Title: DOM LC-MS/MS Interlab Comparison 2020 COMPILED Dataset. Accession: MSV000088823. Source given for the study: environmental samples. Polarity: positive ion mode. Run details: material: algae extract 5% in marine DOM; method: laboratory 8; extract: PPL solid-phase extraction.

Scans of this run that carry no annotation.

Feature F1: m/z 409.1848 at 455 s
strong (>30%): 285.1482 331.1540 359.1846 391.1744 409.1839
medium (5-30%): 101.0601 271.1325 299.1271 299.1640 313.1436 327.1581 349.1638 359.1473 377.1589

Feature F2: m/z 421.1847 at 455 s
strong (>30%): 421.1834
medium (5-30%): 220.9787 283.1327 297.1482 301.1430 315.1590 325.1442 329.1371 343.1538 361.1639 371.1480 375.1801 389.1583 403.1746

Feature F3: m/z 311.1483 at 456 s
strong (>30%): 191.1065 219.1015 233.1172 251.1278 279.1223 311.1468
medium (5-30%): 145.1012 149.0961 173.0961 201.0910 205.1222 220.9669 279.1588 293.1378

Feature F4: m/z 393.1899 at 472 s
strong (>30%): 315.1585 393.1888
medium (5-30%): 273.1479 283.1326 297.1481 301.1433 315.1230 329.1746 333.1682 343.1536 347.1848 361.1278 361.1636 375.1790

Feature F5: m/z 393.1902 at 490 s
strong (>30%): 361.1642 375.1797 393.1885
medium (5-30%): 241.1218 255.1378 283.1322 287.1270 297.1494 301.1434 315.1585 319.1527 333.1687 343.1538 361.1263

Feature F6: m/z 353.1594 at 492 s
strong (>30%): 353.1556
medium (5-30%): 191.1068 215.1073 229.1222 233.1174 243.1019 247.1337 261.1127 275.1278 275.1643 293.1380 303.1591 321.1324 335.1840

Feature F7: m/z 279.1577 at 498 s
strong (>30%): 149.0597 247.1327 279.1574
medium (5-30%): 95.0860 173.1325 187.1116 201.1272 205.1224 219.1018 219.1378 229.1225 233.1537 261.1485 265.1432

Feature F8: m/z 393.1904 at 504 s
strong (>30%): 393.1884
medium (5-30%): 220.9603 241.1224 255.1375 273.1486 283.1328 301.1438 315.1588 329.1741 333.1683 343.1547 347.1848 361.1635 375.1788

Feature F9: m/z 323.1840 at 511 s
strong (>30%): 263.1274 291.1586 323.1831
medium (5-30%): 81.0704 109.0652 203.1063 217.1223 231.1012 231.1375 245.1172 245.1533 263.1640 291.1222 305.1737

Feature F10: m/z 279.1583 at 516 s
strong (>30%): 279.1568
medium (5-30%): 159.1168 173.1322 187.1116 201.1273 205.1220 218.0213 219.1016 219.1378 229.1221 233.1533 247.1326 261.1484
weak (<5%): 261.1846

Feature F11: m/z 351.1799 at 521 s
strong (>30%): 351.1779
medium (5-30%): 213.1270 231.1379 241.1226 245.1538 255.1375 259.1334 273.1484 291.1591 301.1432 305.1737 319.1535 333.1685 333.2051

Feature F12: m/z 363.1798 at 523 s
strong (>30%): 363.1785
medium (5-30%): 243.1378 257.1540 271.1331 285.1489 289.1432 303.1585 313.1431 313.1797 317.1744 331.1531 331.1895 345.1690 345.2060

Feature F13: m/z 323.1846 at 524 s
strong (>30%): 323.1828
medium (5-30%): 95.0860 121.1014 133.1012 147.1169 203.1068 231.1742 245.1537 263.1639 273.1844 291.1582 291.1946 305.1737 305.2105

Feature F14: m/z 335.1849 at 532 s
strong (>30%): 335.1833
medium (5-30%): 215.1429 220.9584 229.1225 243.1017 243.1376 257.1535 261.1488 275.1277 275.1633 289.1801 303.1225 303.1586 317.1745

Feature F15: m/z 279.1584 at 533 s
strong (>30%): 279.1575
medium (5-30%): 81.0705 95.0859 159.1167 177.0546 201.1272 205.1223 219.1019 219.1380 233.1535 247.0966 247.1327 261.1484 261.1850

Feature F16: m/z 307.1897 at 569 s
strong (>30%): 275.1639 307.1884
medium (5-30%): 95.0860 121.1013 123.0805 229.1588 233.1533 247.1326 247.1691 257.1534 261.1852 279.1953 289.1794 289.2160

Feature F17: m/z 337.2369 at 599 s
strong (>30%): 95.0860 113.0964 215.8389 287.2004 301.2160 305.2108 337.2352
medium (5-30%): 121.1014 195.1381 227.1791 241.1949 245.1900 269.1895 319.2265

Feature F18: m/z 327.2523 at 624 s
strong (>30%): 277.2163 295.2268 327.2505
medium (5-30%): 69.0706 81.0704 83.0861 95.0861 97.1016 109.1015 231.2105 235.1691 249.2216 263.1643 313.2377

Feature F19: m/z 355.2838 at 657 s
strong (>30%): 305.2473 355.2820
medium (5-30%): 69.0705 81.0705 83.0861 95.0860 97.1017 109.1016 123.1168 220.9817 277.2531 291.2321 323.2580 341.2683

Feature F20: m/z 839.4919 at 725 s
strong (>30%): 583.2516 839.4887
medium (5-30%): 76.9956 221.1917 224.2281 246.0900 270.9865 301.2112 313.2740 329.0265 339.2892 341.0965 516.6217 733.6471

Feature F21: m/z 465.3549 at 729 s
strong (>30%): 465.3553
medium (5-30%): 221.0151 221.0270
weak (<5%): 59.0441 61.9515 132.9456 220.9913 221.0377 258.1090 296.2635

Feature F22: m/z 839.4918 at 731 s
strong (>30%): 217.0295 583.2521 839.4917
medium (5-30%): 270.9847 301.2115 329.0281

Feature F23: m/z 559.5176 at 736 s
strong (>30%): 559.5167
weak (<5%): 111.0633 124.0735 143.8606 186.8521 222.1015 226.0618 429.2541 545.9997

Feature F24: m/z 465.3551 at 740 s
strong (>30%): 214.7934 465.3550
medium (5-30%): 214.7803

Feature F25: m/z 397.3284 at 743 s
strong (>30%): 397.3286
weak (<5%): 61.0056 155.0980 297.8208 301.7056

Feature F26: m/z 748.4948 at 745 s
strong (>30%): 748.4940
medium (5-30%): 62.9823 104.9927 160.9824 220.9776 220.9996 221.0120 221.0226 346.2683 352.2939 438.1358 592.4904 639.7728 730.4832

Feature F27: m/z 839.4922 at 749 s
strong (>30%): 215.0591 583.2518 839.4915
medium (5-30%): 270.9858 301.2115 329.0278

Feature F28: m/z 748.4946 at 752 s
strong (>30%): 748.4935
medium (5-30%): 104.9926 120.9165 120.9872 160.9822 202.0177 210.0730 314.2433 346.2691 525.9076 544.0984 545.8469 597.2875 730.4780

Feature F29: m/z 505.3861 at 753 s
strong (>30%): 505.3860
weak (<5%): 130.0258 201.0449 321.0649 373.8521 442.4654 442.8543 451.1483 479.1967

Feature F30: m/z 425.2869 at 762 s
strong (>30%): 425.2871
weak (<5%): 61.0727 66.0076 139.8911 154.8022

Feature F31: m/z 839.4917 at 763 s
strong (>30%): 215.0457 583.2517 839.4911
medium (5-30%): 270.9856 301.2112 329.0278
weak (<5%): 288.9958

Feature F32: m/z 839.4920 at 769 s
strong (>30%): 583.2515 839.4912
medium (5-30%): 270.9861 301.2117 329.0273

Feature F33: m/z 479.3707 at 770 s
strong (>30%): 479.3707
medium (5-30%): 221.0222 221.0350
weak (<5%): 113.8505 221.0133 224.0523 224.8923 426.1812 474.7087

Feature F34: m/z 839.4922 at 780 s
strong (>30%): 583.2518 839.4918
medium (5-30%): 270.9859 301.2119 329.0278 717.3274

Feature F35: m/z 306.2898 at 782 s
strong (>30%): 215.2580 306.2902
weak (<5%): 125.1073 213.0905 272.8204

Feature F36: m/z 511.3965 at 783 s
strong (>30%): 511.3970
weak (<5%): 58.9625 60.9026 67.0579 152.9369 255.1569 301.7043 470.8568 475.2513

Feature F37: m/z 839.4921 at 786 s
strong (>30%): 583.2517 839.4908
medium (5-30%): 220.0181 270.9855 301.2109 329.0276

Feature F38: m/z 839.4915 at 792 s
strong (>30%): 583.2517 839.4914
medium (5-30%): 218.9058 270.9857 301.2115 329.0273

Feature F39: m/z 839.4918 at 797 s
strong (>30%): 583.2518 839.4917
medium (5-30%): 270.9858 288.9964 301.2116 329.0275 717.9579
weak (<5%): 301.7055

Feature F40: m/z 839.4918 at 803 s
strong (>30%): 583.2517 839.4913
medium (5-30%): 270.9857 301.2118 329.0274

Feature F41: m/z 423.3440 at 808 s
strong (>30%): 423.3440
weak (<5%): 61.9525 86.0656 95.8586 143.1868 276.2527 315.3698 365.9765 390.2208

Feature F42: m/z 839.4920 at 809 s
strong (>30%): 583.2521 839.4916
medium (5-30%): 270.9853 301.2115 329.0276 717.0553
weak (<5%): 198.9651 547.6737

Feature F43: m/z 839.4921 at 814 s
strong (>30%): 583.2518 839.4914
medium (5-30%): 270.9852 301.2112 313.2729 329.0275
weak (<5%): 288.9969 583.3047

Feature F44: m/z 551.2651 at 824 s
strong (>30%): 551.2653
weak (<5%): 76.0911 85.1017 160.8676 301.7070 306.2383 349.3047 357.4297 435.9992 475.2498 478.2378 507.2760 533.2558 545.6947

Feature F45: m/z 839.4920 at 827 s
strong (>30%): 215.8245 583.2520 839.4915
medium (5-30%): 215.8113 270.9855 301.2115 313.2731 329.0281 340.2925
weak (<5%): 288.9971

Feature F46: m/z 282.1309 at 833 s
strong (>30%): 282.1310
medium (5-30%): 214.4192 214.4323
weak (<5%): 51.5921 53.8811 98.2183 128.6317 162.7387

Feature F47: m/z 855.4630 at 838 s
strong (>30%): 855.4675
medium (5-30%): 161.9238 275.1161 373.3720 426.2060 575.4160 599.2247 604.4154 611.4584 629.4722 739.3132

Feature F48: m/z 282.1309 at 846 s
strong (>30%): 282.1310
weak (<5%): 83.0860 112.8525

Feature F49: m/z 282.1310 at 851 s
strong (>30%): 282.1310
weak (<5%): 52.9647 77.9566 81.9248 214.1531 251.1300

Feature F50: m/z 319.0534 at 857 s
strong (>30%): 231.9950 250.0056 255.0110 273.0215 278.0269
medium (5-30%): 213.9844 219.2459 296.0374
weak (<5%): 237.0005

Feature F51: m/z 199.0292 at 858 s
strong (>30%): 106.9923 125.0026 158.0028 176.0134
medium (5-30%): 97.0081 130.0080 148.0185 199.0294

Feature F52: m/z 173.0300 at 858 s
strong (>30%): 122.0194 150.0141 173.0301
medium (5-30%): 99.0037 132.0036 145.0352 149.9404
weak (<5%): 148.9770

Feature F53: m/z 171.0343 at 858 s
strong (>30%): 97.0080 120.0238 130.0080 148.0184
medium (5-30%): 88.9531 89.0715 143.0396 171.0345
weak (<5%): 78.9976

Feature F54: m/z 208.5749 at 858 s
strong (>30%): 57.0706 165.0457 174.0510 188.0616
medium (5-30%): 137.0144 146.0197 156.0403 197.0671
weak (<5%): 160.0302

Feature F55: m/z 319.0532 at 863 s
strong (>30%): 231.9950 250.0055 255.0109
medium (5-30%): 213.9843 220.0739 237.0003 273.0214 278.0271 296.0371

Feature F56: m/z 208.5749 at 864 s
strong (>30%): 57.0706 165.0457 174.0510 188.0617
medium (5-30%): 137.0145 146.0197 156.0404 197.0670

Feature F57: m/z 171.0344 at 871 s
strong (>30%): 97.0080 130.0080 148.0184
medium (5-30%): 88.9531 89.0715 120.0238 146.9613 171.0345
weak (<5%): 72.0451 78.9976 128.9509

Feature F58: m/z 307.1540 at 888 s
strong (>30%): 201.1275 220.9467 229.1220 233.1174 247.0964 247.1327 289.1432 307.1519
medium (5-30%): 173.0964 201.0913 215.1069 243.1382 275.1275 289.1797

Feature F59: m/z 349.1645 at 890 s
strong (>30%): 271.1334 331.1545 349.1628
medium (5-30%): 215.1068 225.9617 229.1224 243.1377 257.1534 285.1484 289.1431 303.1585 317.1013 317.1380 331.1907

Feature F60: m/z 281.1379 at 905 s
strong (>30%): 161.0958 203.1067 217.1224 235.1328 263.1279 281.1354
medium (5-30%): 133.1011 149.0962 175.0750 189.0910 221.0812 221.1174 249.1120 263.1642

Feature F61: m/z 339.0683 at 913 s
strong (>30%): 84.9603 316.0526 334.0629
medium (5-30%): 102.9707 220.9390 220.9565 220.9694 220.9796 261.1117 288.0576 298.0421 306.0679 307.1171 321.1330

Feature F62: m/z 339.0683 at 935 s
strong (>30%): 84.9603 316.0525
medium (5-30%): 102.9705 120.9811 173.0960 247.0963 288.0580 298.0413 301.6836 303.1595 306.0678 321.1330 321.1697 334.0638

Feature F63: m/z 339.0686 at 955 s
strong (>30%): 84.9603 316.0525
medium (5-30%): 102.9708 261.1127 288.0575 289.1064 298.0424 306.0680 334.0626
weak (<5%): 120.9809 215.1075 321.1330

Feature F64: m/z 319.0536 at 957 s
strong (>30%): 231.9951 250.0056 255.0113
medium (5-30%): 64.0014 131.0869 157.1006 213.9839 245.1534 259.0953 273.0221 283.1339 301.1077 301.1425 301.6846

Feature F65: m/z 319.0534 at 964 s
strong (>30%): 231.9950 250.0056 255.0107
medium (5-30%): 57.0706 183.8115 185.0958 213.9847 273.0215 273.1487
weak (<5%): 215.0679

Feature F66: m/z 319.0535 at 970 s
strong (>30%): 231.9951 250.0055 255.0110
medium (5-30%): 55.0688 213.9848 225.1254 237.7319 259.1319 273.0221 273.1477 283.1344
weak (<5%): 147.1163 224.2265

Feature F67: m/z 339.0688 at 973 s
strong (>30%): 84.9603 217.2030 316.0528
medium (5-30%): 102.9707 261.1131 288.0576 298.0423 306.0684 334.0639 339.0681
weak (<5%): 247.0967 321.1331

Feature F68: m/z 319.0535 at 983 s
strong (>30%): 231.9951 250.0056 255.0112
medium (5-30%): 57.0706 133.9169 213.9835 231.1385 239.0725 273.0222 273.1115 273.1490 287.1269 296.0707 301.1436

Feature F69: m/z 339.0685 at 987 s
strong (>30%): 84.9602 316.0524
medium (5-30%): 102.9707 288.0574 298.0422 306.0688 321.1342 334.0627 339.0682
weak (<5%): 120.9811 215.0700 270.0479 279.1227

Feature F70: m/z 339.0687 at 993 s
strong (>30%): 84.9603 316.0525
medium (5-30%): 102.9706 120.9812 288.0575 298.0418 306.0687 334.0632 339.0692
weak (<5%): 321.1687

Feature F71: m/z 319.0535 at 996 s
strong (>30%): 220.1728 231.9951 250.0055 255.0111
medium (5-30%): 147.1175 213.9834 255.1375 259.1329 273.0216 283.1319 296.0705 301.1431
weak (<5%): 215.1058 282.2612

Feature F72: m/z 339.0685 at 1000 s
strong (>30%): 84.9603 316.0525
medium (5-30%): 102.9706 120.9810 288.0578 298.0419 306.0676 334.0632
weak (<5%): 315.8854

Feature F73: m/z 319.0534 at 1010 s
strong (>30%): 231.9949 250.0055 255.0106
medium (5-30%): 69.9298 71.9533 123.9747 137.8789 171.1168 195.8892 207.7816 213.9848 259.0963 273.0215 301.1431

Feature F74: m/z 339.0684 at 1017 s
strong (>30%): 84.9602 316.0524
medium (5-30%): 102.9706 120.9810 219.0159 219.0297 233.1177 288.0577 298.0427 306.0686 334.0629
weak (<5%): 191.1069 339.0681

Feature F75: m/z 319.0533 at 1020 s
strong (>30%): 231.9952 250.0057 255.0114
medium (5-30%): 57.0706 68.0766 93.0708 133.9904 147.1167 213.9848 227.1424 270.0700 272.8543 273.0217 273.1481
